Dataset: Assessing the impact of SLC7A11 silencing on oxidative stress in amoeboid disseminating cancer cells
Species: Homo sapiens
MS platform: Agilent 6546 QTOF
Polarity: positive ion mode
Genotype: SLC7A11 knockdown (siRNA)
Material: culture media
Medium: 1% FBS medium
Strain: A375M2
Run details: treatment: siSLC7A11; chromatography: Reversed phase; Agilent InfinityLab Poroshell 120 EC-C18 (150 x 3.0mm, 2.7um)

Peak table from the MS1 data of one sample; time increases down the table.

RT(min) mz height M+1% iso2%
5.02 150.967 8.8e3 - -
5.02 344.057 7.0e3 - -
5.04 275.060 3.3e4 15 -
5.04 218.938 2.5e4 - -
5.04 240.998 2.1e4 16 -
5.04 231.096 1.7e4 13 -
5.04 173.011 1.3e4 - -
5.04 353.011 1.3e4 14 -
5.04 174.990 9.6e3 - -
5.04 213.086 7.9e3 - -
5.04 466.988 7.7e3 18 -
5.04 370.894 6.2e3 - -
5.04 239.032 5.7e3 - -
5.06 236.899 3.0e4 - -
5.06 253.078 2.8e4 13 -
5.06 242.915 1.8e4 - -
5.06 185.100 1.6e4 13 22
5.06 113.008 1.5e4 - -
5.06 281.123 1.5e4 - -
5.06 288.970 1.1e4 24 30
5.06 157.096 1.1e4 - -
5.06 139.023 1.0e4 - -
5.06 312.103 9.1e3 - -
5.06 346.994 8.3e3 - -
5.06 262.964 6.1e3 - -
5.07 226.044 3.5e4 13 -
5.07 445.006 9.9e3 28 -
5.07 258.881 8.1e3 - -
5.07 439.953 7.5e3 - -
5.07 264.897 7.0e3 - -
5.07 310.058 6.8e3 - -
5.07 167.080 6.4e3 - -
5.07 159.012 5.6e3 - -
5.07 219.025 5.6e3 - -
5.07 100.075 5.6e3 - -
5.09 348.911 1.5e4 - -
5.09 326.928 1.5e4 - -
5.09 128.070 1.2e4 - -
5.09 332.040 8.1e3 - -
5.09 157.034 7.1e3 - -
5.11 267.143 2.2e4 - -
5.11 204.133 1.9e4 14 -
5.11 342.895 1.8e4 - -
5.11 304.948 1.7e4 - -
5.11 235.117 8.9e3 - -
5.12 126.935 8.2e3 - -
5.14 200.928 7.2e3 - -
5.17 214.927 9.5e3 - -
5.19 122.059 1.1e4 - -
5.19 117.930 6.3e3 - -
5.24 204.122 3.2e4 12 -
5.26 334.019 1.1e4 - -
5.29 255.132 2.5e4 15 -
5.29 433.937 1.1e4 - -
5.29 204.071 7.4e3 - -
5.29 188.004 5.6e3 - -
5.31 102.054 2.8e4 - -
5.31 417.971 1.6e4 - -
5.31 220.035 1.2e4 13 13
5.31 294.140 1.2e4 - -
5.31 205.065 9.5e3 - -
5.31 130.085 6.9e3 - -
5.31 105.000 6.0e3 - -
5.33 104.052 3.6e4 - -
5.33 209.136 1.6e4 15 22
5.33 363.967 7.6e3 - -
5.33 369.077 7.6e3 - -
5.33 181.096 7.6e3 - -
5.33 206.011 6.6e3 - -
5.33 401.994 5.4e3 - -
5.33 250.054 5.4e3 - -
5.34 226.153 1.8e4 15 -
5.34 582.172 9.3e3 - -
5.34 577.062 7.0e3 34 -
5.36 385.133 1.1e4 - -
5.36 396.993 8.0e3 - -
5.36 599.041 5.6e3 36 -
5.38 401.099 2.0e4 20 -
5.38 106.047 8.8e3 - -
5.39 220.027 2.1e4 16 -
5.39 922.002 6.5e3 - -
5.41 138.064 1.4e4 16 -
5.41 108.052 1.0e4 - -
5.41 684.984 5.8e3 - -
5.44 101.038 9.2e3 - -
5.44 396.894 5.6e3 - -
5.46 118.071 7.9e3 - -
5.46 266.032 7.4e3 - -
5.48 165.062 3.8e4 16 21
5.48 244.015 9.2e3 - -
5.48 148.022 8.4e3 - -
5.49 117.056 3.3e4 - -
5.49 471.076 2.0e4 25 -
5.49 487.946 1.4e4 - -
5.51 100.027 8.8e3 - -
5.51 118.040 7.7e3 - -
5.51 102.017 6.5e3 - -
5.53 148.046 3.0e4 - -
5.53 149.048 2.1e4 - -
5.53 251.055 1.1e4 - -
5.53 128.016 1.1e4 - -
5.53 503.913 8.7e3 - -
5.53 717.014 8.0e3 30 -
5.53 110.068 7.4e3 - -
5.53 738.991 5.6e3 - -
5.54 296.020 1.7e4 10 -
5.54 433.128 1.6e4 - -
5.54 641.928 1.3e4 13 -
5.54 449.989 1.3e4 23 26
5.54 541.052 1.2e4 19 17
5.54 290.012 8.5e3 - -
5.54 663.907 7.5e3 - -
5.54 493.963 6.2e3 - -
5.54 455.098 6.1e3 - -
5.54 318.001 5.6e3 - -
5.54 669.011 5.5e3 - -
5.56 108.080 2.3e4 13 -
5.56 147.051 2.1e4 - -
5.56 290.003 1.5e4 - -
5.56 135.067 1.5e4 - -
5.56 525.086 1.0e4 23 21
5.56 471.977 8.0e3 - -
5.56 421.976 5.8e3 - -
5.58 137.086 1.6e4 - -
5.58 147.014 1.1e4 - -
5.58 146.034 1.0e4 - -
5.58 159.042 6.9e3 - -
5.59 121.071 1.1e4 - -
5.59 276.034 1.0e4 - -
5.59 107.055 8.5e3 - -
5.59 230.059 7.9e3 - -
5.59 685.891 6.0e3 - -
5.59 102.045 5.9e3 - -
5.61 138.081 1.2e4 - -
5.61 205.048 1.1e4 - -
5.61 679.875 5.7e3 - -
5.63 109.071 5.5e3 - -
5.64 336.037 7.4e3 - -
5.66 184.085 6.5e3 - -
5.68 169.096 3.0e4 12 -
5.69 380.012 1.2e4 - -
5.69 158.080 6.3e3 - -
5.73 571.952 9.2e3 - -
5.73 288.201 7.6e3 - -
5.76 246.933 9.1e3 - -
5.76 125.048 8.2e3 - -
5.76 609.898 6.2e3 - -
5.78 363.153 1.7e4 - -
5.79 358.043 5.7e3 - -
5.81 593.930 6.3e3 - -
5.83 280.089 6.0e3 - -
5.83 450.809 5.7e3 - -
5.84 237.083 5.6e3 - -
5.86 566.842 1.1e4 - -
5.86 117.930 7.9e3 - -
5.86 372.869 6.8e3 - -
5.88 298.869 1.1e4 - -
5.88 374.914 9.1e3 - -
5.89 198.939 2.0e4 - -
5.91 116.940 1.9e4 - -
5.91 180.929 1.2e4 - -
5.91 252.142 8.6e3 - -
5.93 203.051 8.4e3 - -
5.93 604.789 6.4e3 - -
5.94 428.826 2.1e4 - -
5.94 218.888 7.8e3 - -
5.94 230.889 6.5e3 - -
5.94 118.946 5.8e3 - -
5.98 112.050 2.0e4 - -
5.98 102.925 1.9e4 - -
5.98 328.098 1.0e4 20 -
5.98 252.864 6.4e3 - -
5.99 258.880 6.2e3 - -
6.03 223.067 1.4e4 - -
6.06 414.995 7.1e3 - -
6.06 150.054 6.8e3 - -
6.08 140.949 8.3e3 - -
6.09 113.070 1.6e4 - -
6.09 126.936 1.1e4 - -
6.09 376.892 7.9e3 - -
6.09 198.961 6.2e3 - -
6.09 144.065 5.8e3 - -
6.11 201.086 1.8e4 - -
6.11 127.057 1.1e4 - -
6.13 428.924 3.4e4 - -
6.13 107.962 8.0e3 - -
6.13 186.990 7.1e3 - -
6.13 636.915 6.5e3 - -
6.14 236.996 3.4e4 8 -
6.14 111.007 2.6e4 9 -
6.14 139.002 2.1e4 - -
6.14 390.965 2.0e4 19 24
6.14 230.980 1.8e4 - -
6.14 598.969 1.7e4 17 -
6.14 407.033 1.3e4 - -
6.14 444.987 1.2e4 17 -
6.14 604.884 1.0e4 - -
6.14 412.958 1.0e4 - -
6.14 168.979 5.4e3 - -
6.16 407.028 1.3e4 32 20
6.16 615.031 1.1e4 26 -
6.16 412.950 1.0e4 - -
6.16 922.003 9.7e3 - -
6.16 126.969 9.5e3 - -
6.16 129.017 7.6e3 - -
6.16 451.004 6.0e3 - -
6.18 208.066 2.7e4 14 9
6.18 444.890 1.7e4 - -
6.18 124.990 1.4e4 - -
6.18 582.905 1.4e4 - -
6.18 434.941 1.2e4 - -
6.18 620.948 1.1e4 21 -
6.18 226.128 9.3e3 17 -
6.18 450.906 8.1e3 - -
6.18 312.081 7.8e3 - -
6.18 318.961 7.8e3 - -
6.18 105.058 7.5e3 - -
6.18 230.989 7.4e3 - -
6.18 642.930 7.3e3 - -
6.19 209.100 3.0e4 16 -
6.19 626.865 8.8e3 - -
6.21 102.036 1.7e4 - -
6.21 626.869 7.4e3 - -
6.21 620.852 6.4e3 - -
6.28 239.966 5.5e3 - -
6.31 374.903 1.2e4 25 -
6.31 349.005 5.8e3 - -
6.33 412.861 2.5e4 - -
6.34 110.975 1.8e4 - -
6.34 214.927 1.1e4 - -
6.34 588.823 9.5e3 - -
6.36 332.943 2.1e4 - -
6.36 370.890 9.7e3 - -
6.36 354.924 9.0e3 - -
6.36 138.969 8.3e3 - -
6.36 450.809 5.5e3 - -
6.39 156.980 1.3e4 - -
6.39 203.051 7.1e3 - -
6.39 557.868 6.8e3 - -
6.39 376.906 5.6e3 - -
6.43 129.101 1.6e4 - -
6.43 270.044 5.7e3 - -
6.44 260.195 2.4e4 18 -
6.44 286.022 1.7e4 16 -
6.44 198.961 7.6e3 - -
6.44 349.963 7.1e3 - -
6.46 519.921 1.6e4 - -
6.46 124.024 1.1e4 - -
6.46 510.947 8.1e3 - -
6.46 415.064 7.5e3 - -
6.46 152.018 6.7e3 - -
6.48 167.996 3.7e4 7 -
6.48 381.906 1.9e4 - -
6.48 327.981 1.5e4 - -
6.48 214.001 1.5e4 - -
6.48 457.023 1.2e4 29 -
6.48 686.909 8.3e3 - -
6.48 189.049 5.9e3 - -
6.48 106.013 5.8e3 - -
6.49 426.079 3.2e4 20 -
6.49 121.991 2.8e4 - -
6.49 410.101 1.3e4 34 -
6.49 541.901 1.1e4 - -
6.49 555.121 1.1e4 25 -
6.49 325.036 1.1e4 - -
6.49 343.042 1.0e4 - -
6.49 198.023 1.0e4 - -
6.49 102.054 8.7e3 - -
6.49 516.964 8.0e3 - -
6.49 168.004 7.5e3 - -
6.49 423.133 7.4e3 - -
6.49 251.032 7.1e3 - -
6.49 448.061 6.8e3 - -
6.49 108.029 5.5e3 - -
6.51 428.131 3.1e4 20 -
6.51 494.982 2.2e4 18 -
6.51 230.048 1.5e4 - -
6.51 439.111 1.2e4 24 -
6.51 115.074 1.2e4 - -
6.51 327.065 1.2e4 29 18
6.51 387.922 1.0e4 - -
6.51 412.154 1.0e4 39 16
6.51 319.019 8.5e3 - -
6.51 269.042 8.4e3 - -
6.51 393.939 5.9e3 - -
6.51 479.006 5.7e3 - -
6.51 639.988 5.7e3 - -
6.51 252.143 5.6e3 - -
6.51 538.945 5.4e3 - -
6.53 365.940 2.3e4 10 -
6.53 475.052 1.9e4 39 10
6.53 418.877 1.4e4 - -
6.53 281.072 1.1e4 - -
6.53 585.866 9.3e3 - -
6.53 563.884 8.3e3 - -
6.54 299.090 2.5e4 16 -
6.54 202.923 1.5e4 - -
6.54 497.034 1.5e4 18 -
6.54 610.805 8.4e3 - -
6.54 450.112 7.0e3 - -
6.54 114.091 5.6e3 - -
6.56 434.843 1.5e4 - -
6.56 396.895 1.3e4 - -
6.56 414.206 1.1e4 - -
6.56 440.859 1.0e4 - -
6.58 430.183 2.4e4 26 -
6.58 242.915 2.3e4 - -
6.58 456.825 1.1e4 - -
6.58 461.093 7.2e3 - -
6.59 632.786 7.7e3 - -
6.59 321.071 6.6e3 - -
6.59 452.165 6.5e3 - -
6.61 383.960 6.9e3 - -
6.61 519.015 5.8e3 - -
6.61 283.124 5.5e3 - -
6.63 154.083 3.7e4 11 -
6.63 352.015 9.5e3 33 -
6.63 311.081 7.0e3 - -
6.63 654.768 6.6e3 - -
6.64 176.065 2.4e4 9 -
6.64 367.992 2.3e4 13 -
6.64 514.029 8.6e3 - -
6.64 543.955 7.7e3 - -
6.64 521.974 5.5e3 - -
6.66 499.086 1.5e4 - -
6.66 389.974 5.8e3 - -
6.68 323.124 9.6e3 - -
6.68 565.936 5.4e3 - -
6.69 486.032 2.8e4 17 -
6.69 508.013 2.1e4 - -
6.69 216.053 1.9e4 - -
6.69 529.995 1.1e4 - -
6.69 112.050 1.0e4 - -
6.69 319.138 8.6e3 - -
6.69 200.075 8.0e3 - -
6.69 523.980 7.1e3 - -
6.69 705.956 6.8e3 - -
6.69 271.124 6.6e3 - -
6.69 487.186 6.5e3 - -
6.69 249.053 6.3e3 - -
6.69 536.011 6.1e3 - -
6.69 465.204 6.0e3 - -
6.69 332.023 5.9e3 - -
6.71 277.078 3.7e4 15 -
6.71 276.094 2.1e4 15 -
6.71 143.081 2.0e4 - -
6.71 330.033 1.3e4 - -
6.71 249.083 1.2e4 - -
6.71 150.076 1.2e4 - -
6.71 492.044 1.2e4 - -
6.71 253.078 1.1e4 - -
6.71 254.112 9.6e3 - -
6.71 587.199 9.1e3 33 -
6.71 269.109 7.7e3 - -
6.71 124.036 7.6e3 - -
6.71 425.185 6.9e3 - -
6.71 454.217 6.8e3 - -
6.71 683.975 6.6e3 - -
6.71 603.166 6.6e3 - -
6.71 470.053 6.5e3 40 41
6.71 308.064 6.3e3 - -
6.71 727.939 6.1e3 - -
6.71 310.091 5.9e3 - -
6.71 689.993 5.6e3 - -
6.71 277.091 5.5e3 - -
6.73 110.059 3.0e4 - -
6.73 227.101 2.9e4 16 -
6.73 441.163 2.8e4 23 -
6.73 314.205 2.2e4 - -
6.73 285.164 1.5e4 32 -
6.73 477.104 1.4e4 22 12
6.73 416.258 1.3e4 35 22
6.73 581.184 8.5e3 37 -
6.73 463.144 7.0e3 31 -
6.73 279.093 6.9e3 - -
6.73 151.047 6.9e3 - -
6.73 182.044 6.8e3 - -
6.73 463.116 6.8e3 - -
6.73 438.118 6.1e3 - -
6.73 312.077 5.6e3 - -
6.74 229.153 3.4e4 16 -
6.74 185.091 3.1e4 10 -
6.74 432.235 3.0e4 20 -
6.74 123.067 1.9e4 - -
6.74 231.096 1.5e4 - -
6.74 241.153 1.4e4 19 -
6.74 105.044 1.2e4 - -
6.74 128.070 1.2e4 - -
6.74 107.072 1.2e4 - -
6.74 137.046 9.4e3 - -
6.74 108.044 8.9e3 - -
6.74 122.059 7.3e3 - -
6.78 817.106 2.3e4 - -
6.78 600.151 1.5e4 - -
6.79 1260.300 1.3e4 - -
6.79 181.059 5.6e3 - -
6.81 1237.817 3.7e4 234 -
6.81 1546.397 1.8e4 101 -
6.81 1240.315 1.8e4 39 -
6.81 620.215 1.7e4 - -
